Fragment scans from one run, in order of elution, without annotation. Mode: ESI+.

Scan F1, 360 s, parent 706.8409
strong (>30%): 560.365 398.312 561.341
medium (5-30%): 399.324 562.351 380.285

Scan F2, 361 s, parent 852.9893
strong (>30%): 706.434 707.404
medium (5-30%): 398.350 708.422 399.315

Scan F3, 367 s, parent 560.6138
strong (>30%): 398.325
medium (5-30%): 399.321 380.297 381.299
weak (<5%): 400.319 543.235 524.180

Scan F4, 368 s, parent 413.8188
strong (>30%): 396.275 394.283 382.285
medium (5-30%): 397.131 395.267 412.306 383.266 251.217 397.348 209.129 195.112 269.183 256.228 223.090
weak (<5%): 145.141 410.247 126.155 157.118

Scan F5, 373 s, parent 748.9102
strong (>30%): 560.362 688.412 588.344 561.341 398.322
medium (5-30%): 689.373 589.321 426.336 602.335 399.310 618.324 562.354 380.288 603.355 542.304 427.384
weak (<5%): 440.358 381.415

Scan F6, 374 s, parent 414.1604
strong (>30%): 412.275 396.290 347.075
medium (5-30%): 397.251 394.234 251.154 398.287 395.211 329.134 384.110 267.130
weak (<5%): 382.323 369.087 403.106 331.007 183.103 397.419 394.392

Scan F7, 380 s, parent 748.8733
strong (>30%): 560.345 688.383 588.328 398.322 561.331 689.406 589.355
medium (5-30%): 602.344 426.373 618.341 399.331 730.370 746.450 603.273 729.214 721.611 562.294
weak (<5%): 380.388

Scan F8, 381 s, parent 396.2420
strong (>30%): 379.252 380.243
medium (5-30%): 325.293 381.287 394.259 157.099 366.266 159.112 377.144 326.235 368.114 147.090
weak (<5%): 391.460 142.032 253.215 152.129 151.172 126.139

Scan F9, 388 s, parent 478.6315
strong (>30%): 380.305 398.329 381.312
medium (5-30%): 399.287
weak (<5%): 382.302

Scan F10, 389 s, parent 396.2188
strong (>30%): 379.247 377.229 376.204 380.373 394.266 378.281 326.103
medium (5-30%): 368.180 358.233 381.181 334.159 386.136 325.128 348.140 234.209 367.124 157.206 358.981

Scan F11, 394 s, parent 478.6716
strong (>30%): 380.350 398.293 381.326
medium (5-30%): 399.284 382.318
weak (<5%): 461.233 459.266

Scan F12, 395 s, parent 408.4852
strong (>30%): 390.158 389.269 391.174 136.102 253.127
medium (5-30%): 349.168 393.212 349.986 171.140 336.188 398.107 400.116 367.081 347.065 380.201 392.168 378.297 138.098

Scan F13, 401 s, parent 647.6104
strong (>30%): 603.295 629.299 630.283 604.288
medium (5-30%): 557.306 585.312 601.304 619.316 575.312 558.342 611.333 605.238 631.412
weak (<5%): 586.251 583.361 620.357 631.131 628.123

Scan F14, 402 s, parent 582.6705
strong (>30%): 440.316
medium (5-30%): 441.303 380.293 381.293 442.315 563.240
weak (<5%): 566.223 564.152 518.164

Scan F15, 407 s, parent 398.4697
strong (>30%): 327.225 253.132 157.083 368.326 383.300 384.285 382.286 396.224 326.192 145.081
medium (5-30%): 380.199 328.238 131.099 129.006 159.041 242.221 142.112 238.272

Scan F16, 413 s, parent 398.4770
strong (>30%): 368.115 327.252 157.060 382.297 369.117 126.127 396.286 383.219
medium (5-30%): 253.235 143.137 119.112 145.052 183.050 133.110 159.166 328.268 342.188 128.121

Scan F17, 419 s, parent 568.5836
strong (>30%): 281.119 525.268
medium (5-30%): 526.261 282.114
weak (<5%): 527.257

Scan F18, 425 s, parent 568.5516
strong (>30%): 281.125 525.298
medium (5-30%): 526.299 282.138 551.220 531.193 283.131 527.254
weak (<5%): 550.250 549.064 552.244 551.899 549.257

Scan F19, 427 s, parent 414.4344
strong (>30%): 396.268 397.222
medium (5-30%): 395.182 253.178 227.021 271.177 412.245 311.119 369.186 354.044 353.103 133.029 398.127
weak (<5%): 157.106 145.109 377.217 279.148 383.204

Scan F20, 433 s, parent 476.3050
strong (>30%): 342.162
medium (5-30%): 343.152 459.292 458.232 341.170 326.110 457.187 441.276 327.190
weak (<5%): 460.204 277.041 431.014 295.207

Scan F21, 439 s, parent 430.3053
strong (>30%): 273.102 180.043
medium (5-30%): 274.121
weak (<5%): 181.076 247.186 279.047 412.391

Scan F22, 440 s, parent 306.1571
strong (>30%): 288.149 271.147
medium (5-30%): 227.191 289.131 225.110 270.217 187.127 287.181
weak (<5%): 243.091 272.069 215.062 245.113

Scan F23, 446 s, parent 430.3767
strong (>30%): 273.114
medium (5-30%): 180.057 413.210 274.134 411.208 412.117 410.265 412.305 395.255 393.258 279.073
weak (<5%): 401.214 386.231 299.229 343.112 383.152 271.145

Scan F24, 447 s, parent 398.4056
strong (>30%): 378.203 396.322 368.198 324.227 379.115 380.211 381.216
medium (5-30%): 363.164 339.340 387.164 164.105 361.156 157.012 327.342 159.087 171.119 325.115 327.123

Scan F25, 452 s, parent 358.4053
strong (>30%): 340.135
medium (5-30%): 341.115 330.155 170.068 203.155 171.106 211.171 130.057 174.071 161.193 285.260 338.205 201.235 143.071 310.128 339.190 323.106 196.013

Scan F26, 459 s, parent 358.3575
strong (>30%): 340.139
medium (5-30%): 330.157 314.195 170.105 341.156 292.160 285.167 312.151
weak (<5%): 315.193 322.172 297.153 296.168 286.149 187.177 253.127 251.234

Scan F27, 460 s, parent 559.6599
strong (>30%): 474.236 545.209 432.215 361.186
medium (5-30%): 319.080 398.199 401.227 475.259 541.303 400.176 320.190 400.708 513.115 546.244 184.980 433.179 545.948 188.115

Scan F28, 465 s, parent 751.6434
strong (>30%): 340.150 358.176
medium (5-30%): 341.120 376.184 359.123 715.302 376.917 377.117
weak (<5%): 732.810 378.022 253.284 314.099 305.076 565.772 376.363 733.898 292.049

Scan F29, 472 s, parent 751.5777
strong (>30%): 358.130 340.183
medium (5-30%): 292.155 359.174 330.094 341.120 715.180 358.741
weak (<5%): 376.098 732.625

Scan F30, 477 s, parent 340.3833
strong (>30%): 211.148 322.143 292.154 310.174 323.139 251.154 305.127 130.067
medium (5-30%): 311.159 279.149 295.188 253.132 199.172 281.149 294.178 212.151 312.092 278.155

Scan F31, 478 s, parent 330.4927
strong (>30%): 302.115 142.053
medium (5-30%): 170.060 161.077 303.122 295.150
weak (<5%): 124.067 304.134 201.193

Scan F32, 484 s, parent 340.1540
strong (>30%): 211.126 292.137 322.147 310.165 311.116 323.140 253.112
medium (5-30%): 279.135 305.084 251.165 294.211 199.103 281.170 130.087 295.151 155.145 212.123 277.110

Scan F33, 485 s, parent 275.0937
strong (>30%): 255.237 173.029 245.068 254.929 199.086
medium (5-30%): 261.991 215.149 237.053 165.116 204.834 256.170 146.116 243.053 205.092 106.056 265.022 257.138 144.100

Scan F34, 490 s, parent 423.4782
strong (>30%): 295.090 369.073 351.110 405.265 406.249
medium (5-30%): 277.182 404.259 379.199 327.236 376.151 403.179 361.230 387.230 223.063 335.103 370.036 395.150 359.172

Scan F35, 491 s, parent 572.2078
strong (>30%): 554.262 555.956
medium (5-30%): 555.215 324.119 511.004 306.071 556.991 288.095 538.984 325.110
weak (<5%): 254.070 232.077 250.071 512.063

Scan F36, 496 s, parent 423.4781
strong (>30%): 405.244 406.226 407.242
medium (5-30%): 363.221 295.093 387.186 351.113 378.198 305.189 251.102 360.289 403.209 404.373 243.184 389.226 165.149 379.134 315.143

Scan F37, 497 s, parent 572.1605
strong (>30%): 553.027 554.118
medium (5-30%): 555.984 525.017 555.174 522.021 523.045 520.999 526.010 498.366 541.003 556.937 538.997 540.012 542.248 324.134 523.998 306.113

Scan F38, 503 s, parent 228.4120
strong (>30%): 211.209 191.139 209.170 186.927 208.078 192.184 183.056 185.897 100.024 108.990 198.116
medium (5-30%): 135.064 210.021 110.895

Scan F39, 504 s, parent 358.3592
strong (>30%): 340.163 330.178
medium (5-30%): 339.203 341.180 170.085 311.177 285.244 292.148 314.144 203.140 286.142 201.176 312.224 309.116 130.097 199.196 243.116 256.210

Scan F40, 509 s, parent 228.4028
strong (>30%): 191.147 209.205 121.110
medium (5-30%): 213.022 183.077 135.141 211.020

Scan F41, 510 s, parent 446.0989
strong (>30%): 427.178 428.232 426.286 429.219
medium (5-30%): 409.217 175.155 272.092 384.197 224.936 417.129 216.079 410.266 336.162 408.340 398.202 243.122 321.230 260.041

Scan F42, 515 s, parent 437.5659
strong (>30%): 303.062
medium (5-30%): 304.187 419.166 420.165 407.133 378.228 418.165 376.138 421.248 400.144 311.207 363.328 324.026 408.231 305.190 228.066 426.741 429.082

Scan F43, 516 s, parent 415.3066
strong (>30%): 119.092 295.041
medium (5-30%): 397.175 277.100 133.093 120.098 279.122 247.018 117.098 127.083
weak (<5%): 259.022 151.084 115.077 398.198 386.124

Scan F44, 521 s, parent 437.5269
strong (>30%): 303.068 161.137 420.241 419.279 418.214
medium (5-30%): 421.311 391.266 403.213 392.192 253.125 394.186 401.203 418.701 278.225 377.327 304.093 311.068 409.156

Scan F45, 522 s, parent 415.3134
strong (>30%): 119.121 295.051 397.218
medium (5-30%): 398.243 395.301 271.199 396.220 133.078 277.074 355.225 127.078 246.989 120.139 386.207 269.229 377.291 259.020 165.103

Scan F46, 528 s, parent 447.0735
strong (>30%): 429.305 247.163
medium (5-30%): 430.299 427.317 411.248 248.183 428.307
weak (<5%): 399.291 265.158

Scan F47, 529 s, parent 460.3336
strong (>30%): 442.237 426.301 443.271 175.170 441.312 384.199 417.230
medium (5-30%): 286.078 370.204 440.267 418.257 427.296 230.088 423.230 312.129 282.172 342.173 231.113

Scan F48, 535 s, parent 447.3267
strong (>30%): 429.281
medium (5-30%): 428.255 430.266 427.279 247.209 411.268 385.225 346.152 409.172 248.194 402.153
weak (<5%): 437.193 399.290 175.126 384.099 437.710 313.206 263.122

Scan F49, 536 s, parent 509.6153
strong (>30%): 396.301 150.073
medium (5-30%): 397.306 492.151 493.206 411.329 398.356 451.284 409.175 491.221 466.385
weak (<5%): 168.007 479.089 151.080 449.186 412.831 374.044 402.147

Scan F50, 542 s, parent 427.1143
strong (>30%): 245.186
medium (5-30%): 173.107 246.176 174.098 407.266
weak (<5%): 243.197 409.279 379.303 408.254 147.046 297.185

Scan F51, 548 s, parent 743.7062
strong (>30%): 713.357 569.200 714.353 539.205
medium (5-30%): 541.174 683.334 570.166 725.315 540.186 715.294 511.154 567.141 395.080 513.209 551.148 684.388 538.222 620.263

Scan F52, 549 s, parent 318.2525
strong (>30%): 300.282 282.278
medium (5-30%): 219.003 299.184 261.042 281.151 120.104 271.163 270.126 265.137 297.984 221.209 283.136 298.353 218.113 299.714 252.088 259.022

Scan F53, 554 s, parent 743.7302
strong (>30%): 713.323 569.219 714.330 539.197
medium (5-30%): 725.311 551.191 695.355 683.327 395.100 570.154 567.127 540.184 483.160 541.195 696.303 365.084 715.338 684.321

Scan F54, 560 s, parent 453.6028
strong (>30%): 175.126 435.273 337.193
medium (5-30%): 436.269 176.189 364.120 418.322 279.224 434.244 437.174 338.169 365.214 407.214
weak (<5%): 394.186 335.180 265.080 145.088 323.145

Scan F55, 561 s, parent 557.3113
strong (>30%): 539.054 540.136 526.194 538.229 524.987 555.209
medium (5-30%): 537.287 527.097 512.184 541.109 508.188 522.249 496.321 510.243 382.148 528.122 513.076 482.133

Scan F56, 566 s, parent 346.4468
strong (>30%): 328.173
medium (5-30%): 318.188 329.181 175.128 130.042 319.188
weak (<5%): 191.157 172.097 217.159

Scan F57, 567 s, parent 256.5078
strong (>30%): 237.164
medium (5-30%): 218.085 171.058 238.167 239.070 197.007 167.085 219.067 213.039 184.776 156.991 194.116 185.090 212.084 190.147 199.063 210.980 102.053

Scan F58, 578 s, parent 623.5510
strong (>30%): 423.221 551.150 477.239 569.174 369.163
medium (5-30%): 495.203 570.150 552.137 424.201 441.189 496.209 568.072 571.277 478.191 370.049
weak (<5%): 603.241 502.209 333.209

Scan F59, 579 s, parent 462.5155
strong (>30%): 444.204 360.179 445.195
medium (5-30%): 342.152 426.236 402.212 175.150 403.273 332.205 414.229 384.215 421.314 343.167 427.226 361.148 446.174 422.258 408.210

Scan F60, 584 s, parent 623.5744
strong (>30%): 569.206 423.185 477.247 551.211 592.256 606.269
medium (5-30%): 605.230 591.255 495.319 593.170 570.161 604.358 369.075 349.194 405.153 590.196 552.180 424.167

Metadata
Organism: Fungi
Instrument: amaZon X
Preparation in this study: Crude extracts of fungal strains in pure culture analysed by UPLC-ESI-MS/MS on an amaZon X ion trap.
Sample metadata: method: UPLC-ESI-MS/MS, amaZon X; setting: root endosphere isolate; material: crude extract of pure fungal culture
Project: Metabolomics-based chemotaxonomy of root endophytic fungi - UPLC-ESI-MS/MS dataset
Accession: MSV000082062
